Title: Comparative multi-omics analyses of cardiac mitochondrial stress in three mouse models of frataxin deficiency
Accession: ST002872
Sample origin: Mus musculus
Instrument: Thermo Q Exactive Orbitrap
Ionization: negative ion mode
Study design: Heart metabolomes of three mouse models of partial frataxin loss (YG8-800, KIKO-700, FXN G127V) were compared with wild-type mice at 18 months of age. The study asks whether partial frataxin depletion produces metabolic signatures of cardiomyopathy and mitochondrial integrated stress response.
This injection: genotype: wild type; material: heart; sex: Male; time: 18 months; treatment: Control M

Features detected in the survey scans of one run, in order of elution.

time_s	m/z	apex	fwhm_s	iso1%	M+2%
823	128.040	2.0e4	9	-	-
823	308.057	1.8e4	9	-	-
823	181.091	1.7e4	25	-	-
823	117.023	1.6e4	14	-	-
823	98.036	1.5e4	10	-	-
824	152.986	1.3e5	18	-	-
824	243.062	3.0e4	23	-	-
824	175.036	1.8e4	8	-	-
824	276.109	1.5e4	23	-	-
825	130.042	5.2e4	129	-	-
825	261.073	4.2e4	14	-	-
825	272.000	3.8e4	17	-	-
825	192.991	1.6e4	26	-	-
825	140.986	1.5e4	23	-	-
827	339.070	1.7e4	12	-	-
827	183.066	1.6e4	50	-	-
827	125.047	1.6e4	17	-	-
827	851.060	1.5e4	17	-	-
828	121.004	1.8e4	13	-	-
828	108.996	1.8e4	28	-	-
828	199.134	1.4e4	15	-	-
829	114.936	7.1e4	59	-	-
829	829.079	4.1e4	15	-	-
829	247.166	3.0e4	19	-	-
829	177.048	2.5e4	13	-	-
829	233.030	2.2e4	251	-	-
829	176.046	2.2e4	243	-	-
829	128.040	2.1e4	13	-	-
829	117.023	1.9e4	14	-	-
829	119.039	1.8e4	46	-	-
830	709.121	1.5e5	15	28	13
830	731.103	9.9e4	17	22	-
830	263.475	5.2e4	30	-	-
830	655.109	4.3e4	17	-	-
830	753.084	3.9e4	18	-	-
830	293.486	3.3e4	26	-	-
830	649.091	2.2e4	14	-	-
830	807.097	2.2e4	9	-	-
830	747.069	2.1e4	13	-	-
830	168.005	1.6e4	43	-	-
830	143.054	1.5e4	14	-	-
830	205.072	1.5e4	28	-	-
830	117.016	1.5e4	23	-	-
830	484.027	1.4e4	6	-	-
830	175.061	1.4e4	34	-	-
832	127.076	1.9e4	206	-	-
832	163.061	1.8e4	241	-	-
832	193.062	1.7e4	30	-	-
832	191.010	1.7e4	52	-	-
832	733.078	1.5e4	10	-	-
832	143.021	1.4e4	21	-	-
833	282.029	1.1e5	14	-	-
833	247.057	4.4e4	14	-	-
833	89.022	3.2e4	39	-	-
833	219.051	2.2e4	23	-	-
833	148.044	1.5e4	17	-	-
833	137.044	1.4e4	15	-	-
834	195.992	1.5e5	18	-	-
834	190.036	4.6e4	14	-	-
834	166.054	1.8e4	37	-	-
834	173.009	1.8e4	43	-	-
834	113.027	1.5e4	39	-	-
834	185.057	1.3e4	9	-	-
834	82.030	1.3e4	9	-	-
836	229.046	1.9e4	6	-	-
836	170.082	1.8e4	41	-	-
836	325.071	1.6e4	12	-	-
836	253.093	1.5e4	32	-	-
836	174.019	1.4e4	14	-	-
837	165.040	8.2e4	29	-	-
837	152.002	3.8e4	18	-	-
837	213.067	1.6e4	18	-	-
837	186.041	1.5e4	18	-	-
838	164.994	1.7e4	22	-	-
839	177.034	2.5e4	91	-	-
839	177.047	2.4e4	42	-	-
839	125.900	2.2e4	52	-	-
839	172.025	1.5e4	10	-	-
839	191.046	1.5e4	26	-	-
839	192.990	1.3e4	8	-	-
841	554.122	2.0e4	12	-	-
841	300.541	1.8e4	9	-	-
841	236.988	1.7e4	18	-	-
841	192.958	1.7e4	36	-	-
841	180.041	1.5e4	13	-	-
842	602.090	2.6e4	12	-	-
842	308.057	1.3e4	25	-	-
843	154.975	5.2e4	17	-	-
843	118.998	5.0e4	24	-	-
845	149.009	1.9e4	16	-	-
845	181.947	1.8e4	28	-	-
846	236.023	7.8e4	14	-	-
846	181.014	1.6e4	29	-	-
847	98.966	3.7e4	85	-	-
847	275.088	2.3e4	11	-	-
849	306.076	7.6e4	37	-	-
849	313.004	3.9e4	25	-	-
849	588.075	3.7e4	15	-	-
849	272.883	2.3e4	30	-	-
849	128.040	2.1e4	30	-	-
849	303.083	2.0e4	17	-	-
849	148.044	1.3e4	12	-	-
850	274.872	2.3e4	48	-	-
850	170.997	1.9e4	57	-	-
850	177.055	1.4e4	18	-	-
850	83.014	1.3e4	9	-	-
850	156.925	1.3e4	24	-	-
851	687.050	9.7e4	16	-	-
851	106.023	1.3e4	27	-	-
853	709.032	2.1e4	16	-	-
853	763.044	2.0e4	13	-	-
853	235.046	1.7e4	26	-	-
853	118.005	1.5e4	28	-	-
853	240.970	1.3e4	16	-	-
853	410.880	1.3e4	24	-	-
854	136.007	3.3e4	19	-	-
854	785.026	2.5e4	15	-	-
854	164.957	2.3e4	33	-	-
854	250.145	2.0e4	239	-	-
854	807.008	1.7e4	16	-	-
854	330.060	1.5e4	8	-	-
855	261.073	5.7e4	15	-	-
855	112.987	3.8e4	16	-	-
855	217.980	3.3e4	19	-	-
855	688.053	1.9e4	12	-	-
855	276.936	1.7e4	16	-	-
855	137.044	1.6e4	24	-	-
855	255.075	1.3e4	7	-	-
855	120.045	1.3e4	22	-	-
857	276.940	1.6e4	13	-	-
857	82.972	1.3e4	11	-	-
858	388.993	4.1e4	12	-	-
858	118.969	1.4e4	25	-	-
858	239.962	1.3e4	11	-	-
859	387.045	6.3e4	13	-	-
859	138.039	1.8e4	54	-	-
859	283.028	1.8e4	30	-	-
859	119.039	1.8e4	38	-	-
861	189.124	5.7e4	17	-	-
861	199.134	1.9e4	29	-	-
861	239.140	1.7e4	84	-	-
862	395.088	4.6e4	17	-	-
862	229.046	3.4e4	11	-	-
862	409.027	1.8e4	9	-	-
862	199.097	1.7e4	58	-	-
862	185.057	1.5e4	65	-	-
862	136.015	1.4e4	11	-	-
862	231.087	1.3e4	17	-	-
863	247.057	1.2e5	12	-	-
863	311.049	3.5e4	13	-	-
863	210.972	3.1e4	16	-	-
863	282.957	2.1e4	28	-	-
863	292.958	1.5e4	29	-	-
863	200.961	1.5e4	9	-	-
863	185.155	1.4e4	16	-	-
863	201.077	1.4e4	25	-	-
865	351.056	2.5e4	12	-	-
865	546.075	1.9e4	13	-	-
865	231.006	1.8e4	52	-	-
865	181.009	1.6e4	36	-	-
865	132.995	1.6e4	12	-	-
865	180.041	1.4e4	20	-	-
866	186.965	2.2e4	9	-	-
866	185.045	2.0e4	248	-	-
866	140.072	1.5e4	15	-	-
866	106.023	1.4e4	8	-	-
867	168.981	3.2e4	24	-	-
868	388.008	2.7e4	20	-	-
868	187.025	2.4e4	12	-	-
868	125.900	1.8e4	19	-	-
868	157.025	1.7e4	203	-	-
868	117.023	1.5e4	7	-	-
870	744.083	5.3e4	19	32	-
870	314.896	3.4e4	23	-	-
870	208.937	2.0e4	8	-	-
870	213.150	1.3e4	19	-	-
871	166.975	7.7e4	15	-	-
871	372.039	4.0e4	17	-	-
871	150.001	3.3e4	21	-	-
871	463.993	2.7e4	12	-	-
871	97.029	2.3e4	282	-	-
871	164.994	2.0e4	27	-	-
871	176.926	1.7e4	7	-	-
871	304.982	1.6e4	8	-	-
872	264.942	1.3e5	12	-	-
872	182.509	7.9e4	16	-	-
872	288.987	3.8e4	15	-	-
872	176.917	2.6e4	9	-	-
872	72.009	1.8e4	70	-	-
872	181.938	1.6e4	19	-	-
872	166.062	1.3e4	9	-	-
874	98.956	1.4e5	16	-	-
874	216.919	1.2e5	21	-	-
874	196.931	5.9e4	12	-	-
874	200.945	4.5e4	20	-	-
874	272.914	2.1e4	13	-	-
874	314.886	1.9e4	15	-	-
874	282.953	1.8e4	7	-	-
874	154.919	1.6e4	12	-	-
874	213.186	1.5e4	58	-	-
875	196.885	1.1e5	15	-	-
875	114.936	6.1e4	20	-	-
875	178.963	5.1e4	19	-	-
875	195.927	4.8e4	11	-	-
875	218.905	3.7e4	15	-	-
875	97.959	2.8e4	15	-	-
875	177.048	2.7e4	58	-	-
875	252.915	2.5e4	17	-	-
875	320.977	2.2e4	12	-	-
875	314.877	2.0e4	9	-	-
875	131.054	1.9e4	191	-	-
876	174.937	1.6e5	17	-	-
876	433.983	4.6e4	13	-	-
876	336.868	3.7e4	17	-	-
876	238.901	3.3e4	21	-	-
876	336.858	3.2e4	12	-	-
876	254.904	2.7e4	13	-	-
876	238.891	2.6e4	12	-	-
876	218.944	2.2e4	15	-	-
876	298.023	1.7e4	12	-	-
876	156.001	1.7e4	107	-	-
876	98.974	1.5e4	11	-	-
876	259.839	1.5e4	5	-	-
878	232.010	1.1e5	20	-	-
878	118.942	3.6e4	17	-	-
878	254.949	2.7e4	19	-	-
878	455.963	2.6e4	12	-	-
878	89.021	2.5e4	25	-	-
878	354.061	1.9e4	24	-	-
878	121.004	1.4e4	27	-	-
878	185.155	1.4e4	9	-	-
879	357.998	4.1e4	19	-	-
879	167.504	3.7e4	17	-	-
879	390.525	2.1e4	13	-	-
879	193.050	1.6e4	17	-	-
879	191.046	1.5e4	21	-	-
880	604.070	3.7e4	16	-	-
880	270.925	3.5e4	17	-	-
880	312.894	1.9e4	12	-	-
880	117.023	1.5e4	30	-	-
880	122.061	1.4e4	15	-	-
882	336.878	3.1e4	25	-	-
882	160.025	2.8e4	31	-	-
882	145.041	2.2e4	239	-	-
882	200.961	2.1e4	41	-	-
882	205.025	1.4e4	62	-	-
883	138.971	1.3e5	13	-	-
883	131.082	8.2e4	23	-	-
883	254.981	7.8e4	23	-	-
883	103.004	6.4e4	29	-	-
883	230.997	2.8e4	13	-	-
883	327.114	1.6e4	107	-	-
883	140.072	1.6e4	25	-	-
883	110.001	1.3e4	23	-	-
884	272.883	2.1e4	13	-	-
884	343.050	1.7e4	11	-	-
884	125.061	1.4e4	19	-	-
886	442.017	1.9e4	32	-	-
886	325.071	1.8e4	9	-	-
886	143.021	1.4e4	17	-	-
887	159.114	7.1e4	24	-	-
887	195.906	3.5e4	15	-	-
887	201.077	1.5e4	61	-	-
888	336.887	1.8e4	82	-	-
890	181.947	1.8e4	28	-	-
890	195.077	1.4e4	12	-	-
890	211.134	1.3e4	32	-	-
891	394.906	1.5e4	11	-	-
891	358.942	1.3e4	11	-	-
892	298.931	2.8e4	21	-	-
892	166.054	1.5e4	12	-	-
892	292.915	1.4e4	7	-	-
892	83.014	1.3e4	15	-	-
894	314.905	2.7e4	83	-	-
894	276.940	2.0e4	54	-	-
894	146.966	1.8e4	11	-	-
894	158.950	1.5e4	21	-	-
895	117.023	1.6e4	21	-	-
895	154.022	1.4e4	9	-	-
895	112.982	1.3e4	26	-	-
896	128.040	1.8e4	22	-	-
896	156.925	1.4e4	9	-	-
896	129.970	1.3e4	24	-	-
898	238.981	1.9e4	66	-	-
898	183.066	1.6e4	33	-	-
898	137.072	1.5e4	17	-	-
898	121.004	1.4e4	78	-	-
899	135.031	3.7e4	166	-	-
899	114.030	2.5e4	123	-	-
899	209.057	1.7e4	46	-	-
900	273.010	9.4e4	20	22	-
900	191.010	8.9e4	12	-	-
900	114.936	6.6e4	20	-	-
900	217.016	4.9e4	21	-	-
900	293.997	4.3e4	24	-	-
900	232.988	3.3e4	18	-	-
900	191.008	3.0e4	34	-	-
900	332.948	1.9e4	14	-	-
900	357.002	1.4e4	9	-	-
900	166.994	1.3e4	8	-	-
902	310.978	8.0e4	21	-	-
902	310.965	3.2e4	22	-	-
902	405.028	2.3e4	14	-	-
902	205.025	1.8e4	151	-	-
902	408.956	1.7e4	13	-	-
902	187.015	1.5e4	17	-	-
902	186.041	1.5e4	14	-	-
902	180.041	1.5e4	29	-	-
902	235.046	1.3e4	15	-	-
903	177.048	2.8e4	40	-	-
903	113.049	1.6e4	24	-	-
904	288.988	4.2e4	17	-	-
904	295.004	3.4e4	18	-	-
904	168.999	3.2e4	16	-	-
904	372.970	2.3e4	30	-	-
904	273.022	2.2e4	21	-	-
904	199.134	1.9e4	173	-	-
906	304.188	9.0e4	25	-	-
906	191.011	8.6e4	28	-	-
906	213.002	7.4e4	20	-	-
906	191.012	6.9e4	13	-	-
906	270.102	6.2e4	284	-	-
906	230.151	4.8e4	21	-	-
906	312.955	2.5e4	18	-	-
906	113.026	1.7e4	167	-	-
906	192.990	1.5e4	52	-	-
906	192.103	1.5e4	18	-	-
906	194.988	1.4e4	18	-	-
907	332.960	3.9e4	18	-	-
907	191.031	2.7e4	21	-	-
907	132.982	2.2e4	222	-	-
907	114.002	2.2e4	281	-	-
907	125.900	1.8e4	52	-	-
907	191.005	1.7e4	16	-	-
907	290.172	1.7e4	8	-	-
908	191.027	7.0e4	25	-	-
908	146.036	1.3e4	24	-	-
909	304.061	5.1e4	17	-	-
909	135.020	2.9e4	191	-	-
909	166.054	1.6e4	11	-	-
909	132.057	1.5e4	17	-	-
909	157.033	1.5e4	33	-	-
911	174.992	7.0e4	257	-	-
911	193.050	1.8e4	18	-	-
911	177.055	1.5e4	74	-	-
912	92.034	2.3e4	250	-	-
912	190.951	1.7e4	17	-	-
912	106.023	1.5e4	45	-	-
913	128.040	1.8e4	13	-	-
913	140.072	1.4e4	12	-	-
913	163.999	1.3e4	23	-	-
913	173.035	1.3e4	7	-	-
915	175.025	3.1e4	18	-	-
916	106.041	2.1e4	219	-	-
916	137.044	1.6e4	58	-	-
916	181.014	1.4e4	11	-	-
917	177.048	2.9e4	60	-	-
917	119.039	2.0e4	102	-	-
917	198.077	1.7e4	101	-	-
917	175.061	1.6e4	42	-	-
917	89.045	1.4e4	53	-	-
917	120.045	1.4e4	18	-	-
917	209.030	1.4e4	16	-	-
917	358.942	1.3e4	13	-	-
919	484.048	7.0e4	17	-	-
919	582.026	2.1e4	13	-	-
919	444.069	2.0e4	12	-	-
919	166.062	1.4e4	58	-	-
919	187.061	1.3e4	27	-	-
920	422.087	1.4e5	15	15	-
920	560.043	2.2e4	15	-	-
920	183.066	1.7e4	137	-	-
920	195.066	1.6e4	33	-	-
921	114.936	6.6e4	21	-	-
921	138.039	1.8e4	174	-	-
921	143.054	1.7e4	211	-	-
921	276.109	1.3e4	7	-	-
923	231.532	1.8e4	13	-	-
923	485.052	1.6e4	11	-	-
923	604.007	1.4e4	9	-	-
924	205.071	1.4e4	19	-	-
927	128.072	1.4e4	8	-	-
929	154.965	4.8e4	21	-	-
929	132.868	1.9e4	31	-	-
929	97.041	1.3e4	19	-	-
931	116.983	5.2e4	34	-	-
931	119.025	2.0e4	48	-	-
931	186.041	1.3e4	19	-	-
931	118.005	1.3e4	12	-	-
931	184.938	1.3e4	8	-	-
931	122.036	1.3e4	28	-	-
932	140.072	1.8e4	126	-	-
933	114.936	6.0e4	13	-	-
933	174.019	1.5e4	54	-	-
935	323.146	2.7e4	20	-	-
935	276.109	1.6e4	40	-	-
935	381.009	1.5e4	31	-	-
936	394.906	1.6e4	32	-	-
936	244.985	1.6e4	143	-	-
936	185.154	1.4e4	15	-	-
